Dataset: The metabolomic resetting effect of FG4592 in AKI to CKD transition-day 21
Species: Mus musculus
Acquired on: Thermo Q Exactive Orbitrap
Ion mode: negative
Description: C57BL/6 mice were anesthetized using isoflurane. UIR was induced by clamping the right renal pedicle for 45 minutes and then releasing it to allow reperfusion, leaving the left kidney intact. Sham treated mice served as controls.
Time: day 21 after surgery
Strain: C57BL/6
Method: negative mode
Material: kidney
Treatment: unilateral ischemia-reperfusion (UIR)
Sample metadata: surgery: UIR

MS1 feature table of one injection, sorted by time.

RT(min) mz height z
3.42 112.984 4.1e5 -
3.42 262.130 3.1e4 -
3.44 252.088 3.4e4 -
3.45 342.120 2.0e5 1
3.45 167.045 3.1e4 -
3.45 337.045 2.7e4 -
3.46 134.046 3.0e5 -
3.46 130.050 2.1e5 -
3.47 116.070 4.1e5 -
3.47 264.048 3.7e4 -
3.47 275.964 2.7e4 -
3.47 121.028 2.9e5 -
3.47 176.038 2.6e5 -
3.47 117.018 2.1e5 -
3.47 311.029 3.0e4 -
3.48 112.984 3.9e5 -
3.48 142.050 2.5e5 -
3.49 158.977 3.7e5 -
3.49 134.046 3.3e5 -
3.49 130.050 2.1e5 -
3.49 273.073 1.8e5 1
3.49 126.029 1.2e5 -
3.49 290.063 8.5e4 -
3.49 228.070 2.8e4 -
3.50 151.025 4.4e5 -
3.50 116.070 4.4e5 -
3.50 130.982 9.0e4 1
3.50 263.044 3.3e5 -
3.52 144.065 1.8e5 -
3.52 203.996 5.3e4 -
3.53 112.984 3.8e5 -
3.53 158.977 3.5e5 -
3.53 227.067 2.3e5 -
3.53 265.041 1.2e5 -
3.54 117.018 2.2e5 -
3.55 134.046 3.2e5 -
3.55 151.025 3.9e5 -
3.56 142.050 2.7e5 -
3.56 104.034 2.1e5 -
3.56 121.028 3.0e5 -
3.57 220.065 3.0e4 -
3.57 151.025 4.0e5 -
3.57 130.050 2.1e5 -
3.59 158.977 3.6e5 -
3.59 117.927 1.7e5 -
3.59 180.015 9.3e4 -
3.60 137.023 2.4e5 -
3.60 362.000 4.4e4 -
3.60 311.050 3.3e4 -
3.61 116.070 4.7e5 -
3.61 342.988 2.0e5 1
3.61 200.056 6.7e4 -
3.61 244.059 2.9e4 -
3.61 327.024 2.9e5 1
3.61 117.018 2.2e5 -
3.61 129.018 1.7e5 -
3.61 409.110 9.0e4 -
3.61 341.039 3.5e4 -
3.61 145.086 3.0e4 -
3.61 325.985 2.9e4 -
3.61 322.989 2.8e4 -
3.62 112.984 4.1e5 -
3.62 360.999 2.4e5 -
3.62 115.039 1.0e5 -
3.62 118.925 4.8e4 -
3.63 158.977 3.9e5 -
3.63 125.034 1.7e5 -
3.64 116.070 4.3e5 -
3.64 151.025 3.7e5 -
3.64 117.018 2.4e5 -
3.66 335.061 3.2e4 -
3.67 190.054 4.3e4 -
3.68 268.077 9.1e4 -
3.68 303.050 4.8e4 -
3.68 330.069 2.9e4 -
3.68 100.002 2.8e4 -
3.70 286.912 5.9e4 -
3.70 158.977 3.7e5 -
3.70 259.130 5.6e4 -
3.71 208.061 2.6e4 -
3.72 117.018 2.2e5 -
3.72 119.035 7.7e4 -
3.73 112.984 4.0e5 -
3.73 144.065 1.8e5 -
3.73 194.045 8.6e4 -
3.75 116.070 4.6e5 -
3.75 151.025 3.8e5 -
3.75 144.065 1.9e5 -
3.75 210.931 8.4e4 -
3.76 256.919 3.4e4 -
3.77 270.889 4.5e4 -
3.78 134.046 3.3e5 -
3.78 351.860 2.6e4 -
3.81 112.984 4.2e5 1
3.81 158.977 3.7e5 -
3.81 129.018 1.6e5 -
3.82 137.023 2.5e5 -
3.82 117.018 2.2e5 -
3.82 279.996 3.9e4 -
3.82 188.092 3.5e4 -
3.82 288.909 2.6e4 -
3.83 154.013 2.7e4 -
3.84 173.986 2.7e4 -
3.84 134.046 3.3e5 -
3.86 125.034 1.6e5 -
3.86 115.039 1.0e5 -
3.86 225.017 8.2e4 -
3.86 257.089 8.2e4 1
3.86 214.988 3.6e4 -
3.86 242.007 2.7e4 -
3.86 158.977 3.8e5 -
3.86 292.141 2.9e5 1
3.86 293.066 1.3e5 1
3.86 202.108 7.9e4 1
3.86 320.085 6.9e4 -
3.87 151.025 3.5e5 -
3.87 340.104 4.2e4 -
3.87 303.095 3.2e4 -
3.88 104.034 2.2e5 -
3.88 130.050 2.1e5 -
3.88 144.065 1.7e5 -
3.90 116.070 4.0e5 -
3.90 117.018 2.2e5 -
3.90 126.029 1.1e5 -
3.90 159.978 5.6e4 -
3.90 130.050 2.1e5 -
3.91 112.984 4.1e5 -
3.91 150.041 2.7e4 -
3.93 122.023 4.6e5 -
3.93 158.977 4.0e5 -
3.93 134.046 3.6e5 -
3.93 142.050 2.6e5 -
3.93 130.050 2.2e5 -
3.93 350.861 9.6e4 -
3.93 274.881 5.9e4 -
3.93 282.085 1.2e5 -
3.93 152.001 3.9e4 -
3.95 116.070 4.3e5 -
3.95 104.034 2.4e5 -
3.95 112.984 4.1e5 -
3.95 134.046 3.3e5 -
3.95 144.065 1.9e5 -
3.96 187.108 2.9e4 -
3.97 151.025 3.4e5 -
3.98 130.050 2.0e5 -
3.99 104.034 2.4e5 -
4.01 146.960 1.1e5 -
4.01 150.041 2.6e4 -
4.02 134.046 3.6e5 -
4.02 208.934 2.0e5 -
4.02 154.061 2.7e4 -
4.03 130.050 2.1e5 -
4.03 144.065 1.8e5 -
4.04 112.984 4.0e5 -
4.04 117.018 2.3e5 -
4.04 313.931 5.1e4 -
4.05 158.977 3.7e5 -
4.07 116.070 4.0e5 -
4.08 151.025 3.1e5 -
4.08 166.050 1.2e5 -
4.09 273.883 1.4e5 -
4.09 112.984 4.4e5 -
4.09 134.046 3.6e5 -
4.09 130.050 2.2e5 -
4.10 219.077 2.8e4 -
4.12 134.046 4.3e5 -
4.12 116.070 4.1e5 -
4.12 117.018 2.4e5 -
4.12 194.896 2.8e4 -
4.12 360.128 2.6e4 -
4.12 125.034 1.8e5 -
4.12 392.066 2.9e4 -
4.13 151.025 3.3e5 -
4.13 202.108 1.4e5 1
4.14 292.141 5.2e5 1
4.16 194.914 2.7e4 -
4.17 326.111 3.1e4 -
4.18 116.070 4.0e5 -
4.18 117.018 2.0e5 -
4.19 104.034 2.0e5 -
4.19 130.050 2.0e5 -
4.19 144.065 1.7e5 1
4.20 162.041 3.5e4 -
4.21 140.985 8.7e4 -
4.22 125.034 1.9e5 -
4.23 144.065 1.7e5 -
4.24 134.046 4.5e5 -
4.25 134.893 5.8e5 -
4.25 112.984 4.0e5 -
4.25 158.977 3.6e5 -
4.26 151.025 3.4e5 -
4.26 137.023 2.5e5 -
4.26 104.034 2.2e5 -
4.26 130.050 2.0e5 -
4.26 125.034 2.0e5 -
4.26 144.065 1.6e5 -
4.26 134.046 4.3e5 -
4.27 288.937 3.4e4 -
4.28 144.065 1.7e5 -
4.29 158.977 3.6e5 -
